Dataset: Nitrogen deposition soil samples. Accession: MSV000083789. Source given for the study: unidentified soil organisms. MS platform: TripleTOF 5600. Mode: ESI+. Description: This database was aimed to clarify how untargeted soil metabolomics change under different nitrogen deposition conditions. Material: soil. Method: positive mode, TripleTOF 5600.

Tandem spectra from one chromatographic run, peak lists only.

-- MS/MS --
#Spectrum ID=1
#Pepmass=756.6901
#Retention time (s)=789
386.339[3680]
401.354[852]
403.367[2018]
414.373[3828]
431.398[1682]
639.559[659]
639.584[833]
647.627[699]
683.649[2045]
697.659[9999]

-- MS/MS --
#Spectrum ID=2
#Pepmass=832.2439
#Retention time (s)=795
221.086[1044]
266.999[615]
281.050[2986]
341.018[1138]
355.071[6533]
415.042[803]
429.087[1348]
503.107[691]
665.594[795]
832.242[9999]

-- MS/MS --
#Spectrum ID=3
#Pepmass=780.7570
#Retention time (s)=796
100.112[372]
353.136[276]
364.371[560]
381.387[1881]
591.495[357]
645.627[9999]
663.637[3166]
681.645[8578]
723.602[2939]
762.544[405]

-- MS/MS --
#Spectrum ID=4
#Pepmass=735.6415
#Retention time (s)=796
384.314[307]
417.357[427]
664.587[471]
682.580[1161]
700.617[622]
704.638[278]
718.359[420]
718.605[1401]
718.651[806]
735.637[9999]

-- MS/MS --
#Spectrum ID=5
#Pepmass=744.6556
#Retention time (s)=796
355.306[223]
384.325[1666]
386.342[3047]
401.351[1527]
403.368[1327]
663.583[237]
667.611[9999]
685.621[3730]

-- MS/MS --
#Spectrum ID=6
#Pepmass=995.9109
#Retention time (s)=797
384.328[921]
401.359[1356]
414.367[1069]
414.389[422]
431.403[1005]
667.590[643]
667.616[500]
695.642[8417]
977.892[2160]
995.920[9999]

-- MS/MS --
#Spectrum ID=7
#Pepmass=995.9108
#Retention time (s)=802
384.324[1659]
386.339[238]
401.350[969]
414.383[1279]
431.406[1606]
667.603[250]
693.621[509]
695.642[8446]
977.900[1814]
995.915[9999]

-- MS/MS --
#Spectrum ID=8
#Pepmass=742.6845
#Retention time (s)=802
74.098[1499]
382.382[1809]
384.324[3254]
401.349[3051]
647.631[9765]
665.573[1684]
665.599[9999]
683.617[4980]
683.656[6547]
697.652[3449]

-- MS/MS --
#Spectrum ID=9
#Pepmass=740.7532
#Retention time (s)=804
100.112[339]
364.358[565]
381.380[2021]
551.497[636]
645.629[8876]
663.642[2325]
681.649[9999]
706.603[585]
706.630[270]
706.668[360]

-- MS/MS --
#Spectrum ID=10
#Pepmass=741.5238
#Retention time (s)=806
381.382[1687]
382.385[1670]
494.491[2842]
512.498[1817]
552.503[973]
645.647[601]
646.630[9999]
664.635[3293]
681.647[901]
682.649[9330]

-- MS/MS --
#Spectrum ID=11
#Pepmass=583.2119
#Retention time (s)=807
122.098[989]
147.071[1086]
195.036[6249]
282.271[1504]
353.143[1682]
371.052[3449]
371.068[1294]
498.193[1998]
515.203[7367]
583.215[9999]

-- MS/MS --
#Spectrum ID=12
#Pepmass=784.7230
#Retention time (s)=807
100.112[622]
122.096[556]
384.323[1363]
386.340[2386]
401.352[682]
403.365[2289]
667.607[9999]
667.663[536]
685.623[3567]
724.615[677]

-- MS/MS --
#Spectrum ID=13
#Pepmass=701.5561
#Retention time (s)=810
105.070[268]
131.085[263]
355.298[774]
367.297[346]
384.324[5551]
401.350[4196]
665.593[9999]
683.605[2030]

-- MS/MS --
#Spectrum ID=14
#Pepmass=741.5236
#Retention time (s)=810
381.382[1280]
382.386[1460]
384.323[2135]
494.491[3178]
512.501[2031]
646.628[9999]
664.642[1589]
664.664[1042]
665.591[1184]
682.653[7294]

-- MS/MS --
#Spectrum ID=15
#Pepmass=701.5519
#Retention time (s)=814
105.071[263]
131.086[252]
355.299[664]
367.300[292]
384.326[5112]
401.353[4004]
665.595[9999]
666.601[230]
683.607[2169]

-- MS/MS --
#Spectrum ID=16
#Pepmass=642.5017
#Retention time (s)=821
276.235[2149]
318.278[1863]
330.163[850]
360.327[6308]
386.333[1429]
495.434[809]
557.235[1839]
557.272[920]
563.457[9999]
624.445[1363]

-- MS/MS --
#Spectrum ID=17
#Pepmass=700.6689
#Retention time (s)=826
105.070[205]
355.300[536]
384.324[4504]
386.340[300]
401.351[3154]
664.581[465]
665.592[9999]
683.600[2169]

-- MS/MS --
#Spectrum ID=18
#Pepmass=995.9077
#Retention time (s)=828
384.331[2114]
401.352[1752]
665.599[9999]
683.609[1523]
695.619[615]
695.642[922]
695.673[1153]
977.898[1185]
977.938[2187]
995.901[7450]

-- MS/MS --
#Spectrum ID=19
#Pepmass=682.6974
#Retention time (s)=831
100.113[430]
364.357[553]
365.359[635]
381.383[1728]
382.386[2683]
646.630[9999]
664.640[2607]

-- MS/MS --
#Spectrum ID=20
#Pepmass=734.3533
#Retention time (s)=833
173.081[2477]
384.324[4187]
386.338[2556]
663.577[3508]
667.595[5341]
681.590[8827]
717.322[3615]
717.341[5288]
717.602[6996]
734.357[9999]

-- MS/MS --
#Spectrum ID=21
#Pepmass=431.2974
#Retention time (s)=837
116.965[181]
195.037[1092]
431.294[9999]

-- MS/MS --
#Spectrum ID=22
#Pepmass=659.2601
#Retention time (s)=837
105.072[331]
359.318[561]
376.346[731]
386.324[740]
387.349[423]
545.210[502]
640.599[544]
641.598[1559]
642.601[1920]
659.258[9999]

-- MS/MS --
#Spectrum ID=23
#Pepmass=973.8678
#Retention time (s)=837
689.574[239]
723.586[326]
723.627[163]
739.552[1274]
739.587[82]
739.602[165]
739.642[165]
973.855[9999]

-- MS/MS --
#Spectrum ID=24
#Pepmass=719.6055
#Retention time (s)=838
355.297[233]
356.299[255]
384.326[1660]
385.329[2529]
401.353[1611]
402.356[2012]
666.601[9999]
684.610[1758]
702.618[4423]
719.609[3442]

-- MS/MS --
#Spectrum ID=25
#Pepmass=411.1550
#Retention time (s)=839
80.050[500]
80.948[506]
89.061[531]
217.010[994]
217.024[580]
217.102[497]
248.198[1063]
353.131[1692]
411.157[9999]

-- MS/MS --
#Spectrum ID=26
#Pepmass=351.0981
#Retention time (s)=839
198.971[9999]
314.850[3102]

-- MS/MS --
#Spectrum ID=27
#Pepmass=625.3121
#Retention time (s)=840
396.169[187]
455.248[801]
557.240[222]
557.271[2990]
589.569[1139]
625.314[9999]

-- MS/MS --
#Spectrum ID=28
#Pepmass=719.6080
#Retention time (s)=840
356.301[323]
384.327[1775]
385.330[1969]
401.350[1088]
402.356[2198]
666.601[9999]
684.611[2220]
702.621[5185]
719.607[5209]

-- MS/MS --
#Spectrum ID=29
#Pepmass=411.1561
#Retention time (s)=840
217.021[468]
353.151[398]
411.154[9999]

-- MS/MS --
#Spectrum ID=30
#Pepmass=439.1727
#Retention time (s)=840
80.050[1372]
107.051[374]
133.069[208]
134.071[523]
195.034[126]
276.243[2544]
318.274[1290]
353.127[340]
360.338[1544]
439.176[9999]
